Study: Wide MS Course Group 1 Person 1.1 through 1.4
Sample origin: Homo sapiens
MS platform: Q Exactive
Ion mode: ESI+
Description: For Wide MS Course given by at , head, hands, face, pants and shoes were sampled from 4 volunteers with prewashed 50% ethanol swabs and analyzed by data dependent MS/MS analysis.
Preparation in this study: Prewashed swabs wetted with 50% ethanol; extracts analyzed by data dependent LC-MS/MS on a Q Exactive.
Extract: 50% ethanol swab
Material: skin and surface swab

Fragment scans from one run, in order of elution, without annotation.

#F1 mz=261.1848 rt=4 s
107.0868 : 4
112.9887 : 4
116.0540 : 4
149.0255 : 20
205.1238 : 6
261.1846 : 100

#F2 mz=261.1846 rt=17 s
106.0762 : 4
149.0253 : 29
239.9523 : 4
261.1848 : 100

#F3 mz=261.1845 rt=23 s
104.8717 : 6
125.9238 : 5
149.0252 : 34
205.1248 : 9
227.0092 : 5
240.2834 : 6
261.1845 : 100

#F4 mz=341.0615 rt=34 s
86.0979 : 5
103.0552 : 3
110.0728 : 4
115.0881 : 5
120.0810 : 100
121.0844 : 14
131.0502 : 3
132.1035 : 3
136.0775 : 5
149.0606 : 3
156.0789 : 3
166.0862 : 70
167.0899 : 15
194.9895 : 5
213.0003 : 5
219.1372 : 5
261.1342 : 3
269.0424 : 3
296.0493 : 8
298.0709 : 4
324.0438 : 7

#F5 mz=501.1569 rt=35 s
120.0809 : 9
121.0856 : 1
127.0379 : 1
137.0475 : 1
166.0862 : 11
167.0911 : 1
176.0176 : 1
197.0278 : 1
206.0546 : 4
207.0656 : 3
210.0536 : 1
222.0255 : 1
222.0482 : 2
229.0719 : 1
238.0202 : 2
317.0836 : 21
318.0927 : 2
337.0769 : 1
338.1342 : 3
341.0874 : 1
369.1211 : 3
385.0914 : 3
501.1574 : 100

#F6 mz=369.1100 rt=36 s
116.0721 : 4
120.0810 : 100
121.0843 : 8
136.0773 : 6
161.0934 : 3
165.0565 : 2
166.0863 : 85
167.0896 : 7
176.0405 : 2
178.0545 : 15
182.0837 : 6
185.0446 : 4
196.0644 : 7
204.0359 : 2
205.0501 : 5
206.0579 : 4
207.0660 : 9
222.0436 : 52
223.0491 : 4
240.0540 : 29
241.0600 : 2
266.0794 : 4
339.1096 : 2
369.1142 : 78

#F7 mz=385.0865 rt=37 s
110.0726 : 2
120.0810 : 100
121.0844 : 9
131.0503 : 3
149.0612 : 3
156.0782 : 2
162.0792 : 5
166.0862 : 81
167.0918 : 7
176.0182 : 22
192.0136 : 5
206.0698 : 5
222.0244 : 8
222.0471 : 2
234.0656 : 5
238.0161 : 13
252.0723 : 47
253.0753 : 11
339.0792 : 8
367.0797 : 7

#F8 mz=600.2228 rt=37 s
120.0809 : 100
121.0844 : 8
166.0861 : 89
167.0918 : 13

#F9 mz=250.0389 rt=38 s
84.9613 : 8
85.0298 : 4
86.0972 : 14
95.0505 : 4
97.0300 : 4
99.0456 : 7
104.0546 : 37
107.0872 : 6
109.0663 : 6
125.0976 : 8
136.0635 : 7
137.0462 : 15
142.9810 : 7
150.0608 : 13
176.0409 : 8
178.0568 : 32
183.0356 : 7
196.0647 : 13
201.0469 : 8
201.1265 : 7
204.0367 : 6
215.0933 : 3
222.0476 : 100
223.0509 : 13
234.9952 : 4
240.0585 : 50
241.0605 : 4
250.0393 : 14

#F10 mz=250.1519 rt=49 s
81.0712 : 3
84.0820 : 2
84.9609 : 3
85.0296 : 3
85.0660 : 3
86.0979 : 6
93.0711 : 3
95.0502 : 3
97.0658 : 2
99.0451 : 5
102.0565 : 2
109.0656 : 3
125.0975 : 2
136.0629 : 3
141.0921 : 2
155.1077 : 5
167.0722 : 2
187.0292 : 4
197.1201 : 8
200.9213 : 6
215.1293 : 2
222.0441 : 11
227.0040 : 2
228.9173 : 7
229.0029 : 4
229.0409 : 3
240.0575 : 8
250.1526 : 100

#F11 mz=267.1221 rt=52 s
85.0294 : 8
86.0976 : 7
99.0457 : 21
107.0869 : 9
109.0657 : 7
110.0716 : 100
120.0819 : 17
123.0813 : 8
125.0611 : 11
136.0634 : 33
149.0974 : 7
153.0566 : 9
156.0786 : 10
167.0712 : 15
169.0516 : 21
183.0153 : 23
192.0564 : 8
203.0249 : 8
209.0813 : 28
209.1199 : 7
221.0348 : 7
223.1575 : 8
243.9704 : 26
244.8882 : 16
245.0122 : 9
251.1535 : 10
257.0805 : 46
258.0878 : 7

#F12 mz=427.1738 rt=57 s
86.0977 : 3
107.0867 : 5
125.0972 : 4
137.0613 : 3
143.1082 : 3
183.1143 : 5
184.0755 : 3
199.0675 : 13
217.0750 : 18
229.1207 : 5
229.2355 : 2
235.0887 : 3
257.0844 : 14
267.0695 : 14
283.0411 : 5
285.0805 : 70
286.0847 : 11
297.0445 : 3
303.0868 : 19
325.1122 : 10
337.0528 : 3
339.1263 : 10
351.1263 : 6
357.1363 : 4
391.1562 : 9
392.1628 : 3
409.1643 : 100
410.1675 : 27

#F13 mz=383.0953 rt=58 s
86.0975 : 4
95.9098 : 2
110.0729 : 9
114.0343 : 2
120.0826 : 12
125.0973 : 2
127.0403 : 3
136.0770 : 7
183.1146 : 2
184.0754 : 2
185.0450 : 14
206.0037 : 2
217.0772 : 3
221.0421 : 14
223.0424 : 10
225.0415 : 8
252.0520 : 2
252.0776 : 9
253.0973 : 2
285.0788 : 2
378.9466 : 2
383.0946 : 100

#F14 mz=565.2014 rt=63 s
118.0653 : 2
144.0810 : 3
146.0600 : 20
159.0916 : 3
188.0705 : 100
189.0739 : 13
205.0970 : 32
206.1004 : 4

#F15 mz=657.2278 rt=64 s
146.0603 : 15
188.0705 : 100
189.0741 : 15
205.0971 : 35
291.0891 : 2

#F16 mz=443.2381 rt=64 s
86.0978 : 3
89.0612 : 14
98.9765 : 3
114.0929 : 7
133.0877 : 13
144.0818 : 2
146.0598 : 15
177.1153 : 2
184.0760 : 2
188.0704 : 100
189.0741 : 14
205.0970 : 33
206.1014 : 6
216.9937 : 2
219.0208 : 9
237.0285 : 15
239.1486 : 18
261.0576 : 2
273.0316 : 7
283.0410 : 7
291.0421 : 3
351.0426 : 3
399.0676 : 9
417.0704 : 12

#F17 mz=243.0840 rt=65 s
81.0712 : 7
84.0455 : 5
84.0821 : 8
84.9611 : 6
86.0977 : 8
95.0505 : 6
97.0658 : 5
99.0454 : 7
102.0917 : 25
123.0820 : 7
123.1184 : 8
125.0608 : 3
125.0975 : 6
130.0514 : 6
137.0609 : 5
140.0470 : 10
155.0698 : 11
181.0523 : 9
185.0510 : 7
193.1384 : 11
199.0639 : 40
203.0589 : 11
215.0595 : 16
217.0748 : 68
226.1553 : 10
227.0585 : 12
233.0727 : 7
243.0836 : 100

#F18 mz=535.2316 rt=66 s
146.0600 : 18
159.0937 : 3
188.0466 : 3
188.0705 : 100
189.0740 : 15
198.0870 : 7
205.0970 : 34
206.1007 : 5

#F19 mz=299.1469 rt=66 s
84.0822 : 2
86.0978 : 6
89.0612 : 6
95.0510 : 2
99.0455 : 2
103.0400 : 3
114.0916 : 18
115.0961 : 2
123.0436 : 2
127.0772 : 2
133.0876 : 8
139.0411 : 2
178.0936 : 2
187.0293 : 2
203.0241 : 2
205.0403 : 2
216.0563 : 2
229.1568 : 2
236.0689 : 2
239.1516 : 3
241.1084 : 10
253.1308 : 3
259.0526 : 2
261.0580 : 2
281.1119 : 3
281.1422 : 9
282.1422 : 2
299.1458 : 100

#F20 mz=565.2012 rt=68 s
146.0600 : 21
159.0928 : 3
188.0705 : 100
189.0739 : 14
205.0971 : 36
206.1029 : 5

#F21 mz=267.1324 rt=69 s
75.0644 : 3
81.0711 : 3
83.0501 : 3
84.0456 : 4
85.0661 : 3
95.0500 : 3
95.0869 : 3
99.0456 : 8
110.0729 : 9
113.9652 : 3
120.0810 : 66
121.0854 : 7
123.0816 : 6
125.0606 : 3
136.0636 : 3
149.0614 : 3
166.0862 : 100
167.0904 : 13
173.0975 : 3
191.1086 : 3
203.1198 : 3
209.0804 : 6
221.1288 : 19
241.0406 : 6
245.0137 : 4
249.1270 : 7
249.1515 : 3
251.1284 : 3

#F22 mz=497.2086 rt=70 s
139.0403 : 3
146.0601 : 16
147.0643 : 2
159.0932 : 2
188.0704 : 100
189.0767 : 11
205.0970 : 26
206.1031 : 4
216.8669 : 2

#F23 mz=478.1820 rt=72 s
113.0727 : 11
114.0565 : 2
115.0881 : 6
116.0724 : 3
139.0402 : 2
146.0609 : 2
151.0410 : 9
159.0763 : 100
160.0815 : 8
176.1028 : 77
177.1088 : 2
188.0706 : 17
205.1001 : 6
303.0862 : 14

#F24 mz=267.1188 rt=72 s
81.0709 : 25
84.0816 : 20
86.0976 : 27
93.0707 : 24
95.0870 : 54
99.0456 : 67
99.0817 : 28
103.0402 : 57
107.0869 : 25
109.0660 : 61
110.0721 : 39
113.9651 : 27
120.0823 : 96
121.0662 : 28
123.0816 : 45
125.0615 : 20
135.0817 : 22
136.0628 : 28
162.0922 : 52
166.0885 : 82
167.1087 : 20
189.1303 : 25
207.0669 : 32
209.0782 : 100
209.1190 : 22
244.8881 : 31
245.0140 : 25
249.1211 : 22

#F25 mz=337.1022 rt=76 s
84.0817 : 34
87.0494 : 23
107.0875 : 19
120.0824 : 99
121.0404 : 25
136.0772 : 24
139.0765 : 23
147.1554 : 22
166.0876 : 35
181.0856 : 26
182.0827 : 43
184.1725 : 100
233.9255 : 21
239.1072 : 24

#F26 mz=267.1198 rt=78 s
84.9608 : 26
93.0711 : 26
95.0504 : 59
95.0866 : 48
99.0456 : 84
99.0814 : 22
105.0713 : 21
109.0657 : 40
123.0451 : 30
123.0816 : 29
125.0607 : 28
135.0816 : 20
137.0607 : 22
145.1023 : 21
166.0877 : 27
167.1082 : 24
191.0712 : 20
191.1095 : 20
199.0303 : 58
207.0679 : 22
209.0142 : 30
209.0784 : 100
209.1194 : 26
227.0253 : 56
244.8890 : 34
245.0143 : 92
249.1515 : 53
251.1302 : 30

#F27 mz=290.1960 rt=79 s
85.0658 : 3
95.0504 : 4
109.0663 : 8
111.0820 : 2
119.0509 : 2
123.0442 : 60
139.0407 : 100
140.0442 : 6
144.1034 : 3
147.0441 : 23
151.0404 : 3
151.0753 : 15
161.0615 : 6
165.0546 : 17
167.1077 : 2
169.0518 : 2
179.0722 : 2
207.0654 : 11
209.1201 : 7
249.1608 : 4
259.1151 : 41
260.1213 : 2
267.8857 : 3

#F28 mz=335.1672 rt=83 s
79.9132 : 2
95.0504 : 2
99.0456 : 2
109.0659 : 2
120.0818 : 2
127.0399 : 2
149.0240 : 2
149.0986 : 2
153.0918 : 2
165.0580 : 2
205.1255 : 2
215.8807 : 2
273.0100 : 2
335.1673 : 100

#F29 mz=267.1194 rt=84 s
81.0710 : 8
84.9608 : 8
93.0714 : 21
95.0503 : 11
95.0871 : 19
97.0658 : 10
99.0457 : 24
101.0609 : 11
107.0868 : 10
109.0654 : 33
110.0725 : 9
113.9654 : 29
121.0658 : 11
123.0457 : 27
123.0819 : 19
125.0611 : 10
136.0632 : 9
149.0981 : 11
167.0719 : 10
181.0190 : 8
199.0303 : 27
209.0147 : 8
209.0811 : 27
227.0049 : 9
227.0252 : 17
245.0105 : 100
249.1517 : 8
251.1280 : 12

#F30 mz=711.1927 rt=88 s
84.9011 : 4
123.0444 : 43
124.1627 : 4
127.0406 : 84
135.0456 : 28
139.0407 : 100
147.0452 : 6
151.0407 : 20
163.0389 : 46
165.0560 : 8
245.0479 : 5
247.0644 : 45
257.0484 : 7
259.0637 : 22
271.0600 : 30
275.0589 : 23
284.0655 : 6
287.0596 : 19
289.0752 : 27
291.0865 : 36
301.0755 : 19
409.0991 : 25
427.1086 : 21

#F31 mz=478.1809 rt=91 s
113.0727 : 14
115.0881 : 8
123.0456 : 3
151.0408 : 2
159.0764 : 100
160.0820 : 8
176.1029 : 75
177.1081 : 3
303.0891 : 3

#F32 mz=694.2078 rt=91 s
123.0452 : 8
139.0390 : 100
140.0442 : 9
142.0913 : 3
151.0409 : 3
163.0408 : 5
179.0355 : 8
241.0524 : 2
245.0463 : 4
255.0687 : 3
257.0493 : 3
259.0641 : 10
273.0785 : 3
283.0598 : 28
284.0648 : 4
287.0548 : 18
288.0614 : 3
299.0604 : 13
301.0699 : 17
302.0785 : 3
311.0601 : 3
394.8128 : 3
421.1000 : 18
439.1115 : 18
466.4622 : 2
591.1571 : 5
592.1636 : 5

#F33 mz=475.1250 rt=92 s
84.0821 : 4
86.0927 : 4
86.0977 : 17
123.0455 : 5
143.1194 : 7
159.0776 : 10
176.1045 : 8
182.0297 : 18
224.0279 : 5
229.1213 : 5
257.0434 : 5
257.0719 : 6
321.1977 : 5
344.0002 : 5
383.4223 : 5
425.1903 : 5
434.9460 : 4
475.1208 : 100

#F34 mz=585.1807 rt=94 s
85.0299 : 3
97.0302 : 3
123.0459 : 43
124.0494 : 4
139.0410 : 100
140.0444 : 9
147.0462 : 10
151.0411 : 3
163.0392 : 3
165.0573 : 21
166.0606 : 2
181.0498 : 3
205.0533 : 2
207.0653 : 5
235.0639 : 2
271.0860 : 4
273.0807 : 3
291.0917 : 48
292.0948 : 9

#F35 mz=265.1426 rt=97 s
93.0703 : 26
95.0506 : 39
105.0703 : 43
109.0651 : 30
111.0443 : 31
119.0856 : 50
120.0810 : 55
121.0649 : 41
131.0855 : 27
135.0805 : 83
145.1012 : 35
147.0804 : 44
159.0803 : 36
159.1167 : 52
161.0960 : 51
165.0909 : 47
173.0960 : 29
173.1325 : 27
175.0753 : 100
175.1141 : 52
187.1115 : 55
193.0858 : 29
201.1272 : 50
203.1064 : 73
211.1114 : 29
217.1221 : 34
229.1220 : 42
247.1325 : 70

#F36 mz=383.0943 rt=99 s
85.0296 : 1
86.0975 : 3
89.0608 : 2
97.0299 : 1
110.0724 : 3
120.0821 : 2
123.0453 : 2
127.0403 : 2
129.0658 : 1
136.0768 : 2
138.0569 : 5
139.0400 : 4
156.0781 : 2
167.0712 : 1
171.1029 : 3
181.0521 : 7
187.1339 : 2
206.9737 : 1
216.1566 : 2
233.0462 : 2
234.1263 : 2
241.0052 : 1
249.0791 : 2
252.1376 : 3
265.0047 : 1
283.0162 : 2
338.2131 : 2
383.0943 : 100

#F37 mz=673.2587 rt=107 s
138.0679 : 4
153.0546 : 2
185.0808 : 21
186.0868 : 2
195.0876 : 100
196.0912 : 10

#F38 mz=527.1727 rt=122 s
86.0977 : 3
95.0868 : 1
149.0977 : 2
185.0449 : 4
189.0552 : 3
197.1312 : 1
207.1416 : 4
211.0751 : 17
212.0822 : 4
220.0704 : 8
221.0782 : 6
253.0895 : 4
275.1123 : 4
293.1227 : 3
311.1269 : 8
312.1334 : 1
329.0843 : 11
347.1526 : 1
383.1313 : 6
393.2091 : 5
406.1730 : 6
406.6844 : 3
425.1453 : 6
465.1718 : 10
466.1855 : 3
467.1508 : 6
468.1651 : 2
527.1731 : 100

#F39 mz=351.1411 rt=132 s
81.0707 : 1
83.0504 : 1
85.0297 : 1
85.0660 : 1
87.0454 : 1
93.0711 : 1
95.0505 : 1
95.0869 : 1
97.0294 : 1
99.0447 : 2
107.0506 : 2
107.0870 : 1
109.0663 : 1
116.0717 : 1
120.0824 : 1
123.0456 : 2
123.0819 : 1
125.0980 : 2
136.0773 : 1
139.0769 : 1
144.1038 : 1
149.0979 : 1
182.0840 : 1
184.0578 : 2
193.0654 : 1
250.0782 : 3
335.1895 : 1
351.1411 : 100

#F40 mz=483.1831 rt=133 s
86.0977 : 35
123.0455 : 35
137.0597 : 100
138.0630 : 38
177.0181 : 37
184.0762 : 26
250.0778 : 60
257.0811 : 41
275.0777 : 26
303.0864 : 64
351.1409 : 40

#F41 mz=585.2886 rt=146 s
86.0978 : 1
89.0611 : 2
97.0295 : 1
123.0455 : 1
133.0876 : 1
137.0609 : 1
151.0389 : 1
167.0729 : 1
181.0494 : 8
182.0547 : 1
191.0717 : 1
199.0624 : 1
277.0984 : 1
293.1484 : 1
585.2878 : 100

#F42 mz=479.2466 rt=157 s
85.0296 : 1
86.0979 : 1
89.0609 : 1
93.0711 : 1
95.0504 : 1
99.0454 : 1
109.0658 : 1
137.0598 : 4
151.0409 : 2
151.0769 : 1
161.0616 : 1
167.0724 : 1
181.0494 : 11
182.0559 : 1
303.0554 : 3
419.2325 : 1
479.2462 : 100

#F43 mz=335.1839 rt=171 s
81.0704 : 3
85.0662 : 3
93.0704 : 3
95.0506 : 4
95.0861 : 4
97.0653 : 3
99.0444 : 5
107.0859 : 4
109.0651 : 6
109.1028 : 2
113.0601 : 3
119.0859 : 3
120.0812 : 3
121.0651 : 2
121.1015 : 3
123.0807 : 4
125.0963 : 4
127.0755 : 2
135.0823 : 3
149.0981 : 3
165.0932 : 3
181.0522 : 4
207.1379 : 5
225.1482 : 3
251.1255 : 6
317.1734 : 3
319.1580 : 3
335.1825 : 100

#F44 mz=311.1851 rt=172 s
81.0705 : 10
93.0703 : 11
95.0496 : 9
95.0860 : 14
97.0652 : 8
99.0444 : 19
99.0810 : 8
107.0859 : 17
109.0650 : 13
109.1015 : 12
111.0808 : 8
119.0858 : 9
121.1014 : 12
123.0806 : 15
125.0599 : 25
125.0962 : 19
127.1118 : 9
133.1013 : 10
147.1167 : 8
149.0960 : 8
151.0390 : 100
153.0908 : 10
155.1067 : 8
163.1118 : 10
209.1171 : 31
275.1640 : 8
293.1743 : 11
311.1823 : 75

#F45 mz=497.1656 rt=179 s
81.0350 : 3
97.0300 : 2
109.0301 : 3
125.0615 : 5
151.0412 : 100
152.0445 : 10
153.0568 : 5
169.0521 : 13
185.0838 : 14
275.0964 : 3
295.0807 : 8
313.0977 : 3

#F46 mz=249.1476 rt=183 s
81.0705 : 16
85.0654 : 20
93.0713 : 20
95.0496 : 13
95.0861 : 14
99.0445 : 19
105.0703 : 18
107.0871 : 18
109.0651 : 18
119.0857 : 15
121.0651 : 13
121.1015 : 16
123.0806 : 19
131.0856 : 26
133.1030 : 14
145.1012 : 28
147.1166 : 12
149.0962 : 13
159.0826 : 17
163.1139 : 13
171.1168 : 14
173.0959 : 17
175.1116 : 15
189.1274 : 13
191.1064 : 26
231.1383 : 17
233.1574 : 13
249.1504 : 100

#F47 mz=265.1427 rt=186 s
81.0705 : 24
85.0654 : 25
93.0703 : 32
95.0496 : 35
95.0860 : 27
99.0445 : 63
101.0612 : 23
107.0870 : 33
109.0651 : 40
111.0806 : 23
119.0857 : 28
121.0649 : 31
121.1028 : 28
123.0806 : 37
131.0855 : 25
133.1011 : 23
135.0804 : 29
145.1012 : 27
149.0981 : 25
161.0960 : 28
191.1062 : 27
205.1222 : 31
231.1379 : 27
233.1147 : 29
247.1390 : 25
249.1116 : 32
249.1484 : 29
265.1466 : 100

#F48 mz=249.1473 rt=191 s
81.0705 : 11
85.0654 : 16
93.0704 : 21
95.0507 : 9
95.0860 : 12
99.0445 : 17
105.0703 : 16
107.0859 : 17
109.0651 : 17
111.0808 : 10
119.0857 : 11
121.0650 : 10
121.1014 : 9
123.0806 : 14
125.0965 : 12
131.0873 : 12
133.1012 : 19
135.0806 : 10
145.1011 : 12
147.1169 : 10
151.1119 : 9
163.1119 : 9
173.0985 : 9
173.1325 : 9
175.1116 : 12
189.1274 : 11
191.1064 : 10
249.1503 : 100

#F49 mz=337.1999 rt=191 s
81.0705 : 5
83.0499 : 5
93.0704 : 6
95.0496 : 8
95.0859 : 6
97.0652 : 4
99.0455 : 9
101.0612 : 5
107.0859 : 9
109.0650 : 11
109.1014 : 5
111.0820 : 6
119.0859 : 5
121.1014 : 5
123.0804 : 7
125.0962 : 8
127.0755 : 5
133.1011 : 4
135.0805 : 6
137.0979 : 5
145.1013 : 4
149.0962 : 5
153.0909 : 5
163.1115 : 5
165.0909 : 5
215.1308 : 8
319.1945 : 6
337.1980 : 100

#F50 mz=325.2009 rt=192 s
81.0705 : 34
83.0497 : 29
85.0654 : 31
93.0704 : 39
95.0506 : 43
95.0860 : 50
97.0652 : 36
99.0444 : 74
99.0809 : 30
107.0859 : 47
109.0651 : 55
119.0857 : 33
121.1014 : 33
123.0806 : 51
125.0962 : 47
133.0649 : 32
135.0805 : 39
137.0597 : 82
137.0961 : 33
149.0961 : 29
151.0754 : 32
153.0911 : 29
163.0752 : 68
165.0932 : 29
181.0522 : 49
251.1617 : 38
307.1955 : 30
325.2040 : 100

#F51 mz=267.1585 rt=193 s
81.0704 : 41
85.0653 : 30
93.0703 : 34
95.0496 : 32
95.0860 : 39
99.0445 : 70
105.0701 : 25
107.0858 : 40
109.0651 : 42
119.0857 : 39
121.1013 : 40
123.0806 : 51
123.1170 : 29
125.0962 : 27
127.0754 : 30
133.1012 : 27
145.1011 : 30
147.1187 : 26
149.0981 : 25
167.1067 : 26
183.1016 : 43
189.1273 : 29
191.1068 : 30
209.1169 : 42
231.1416 : 33
233.1532 : 25
249.1484 : 48
267.1574 : 100
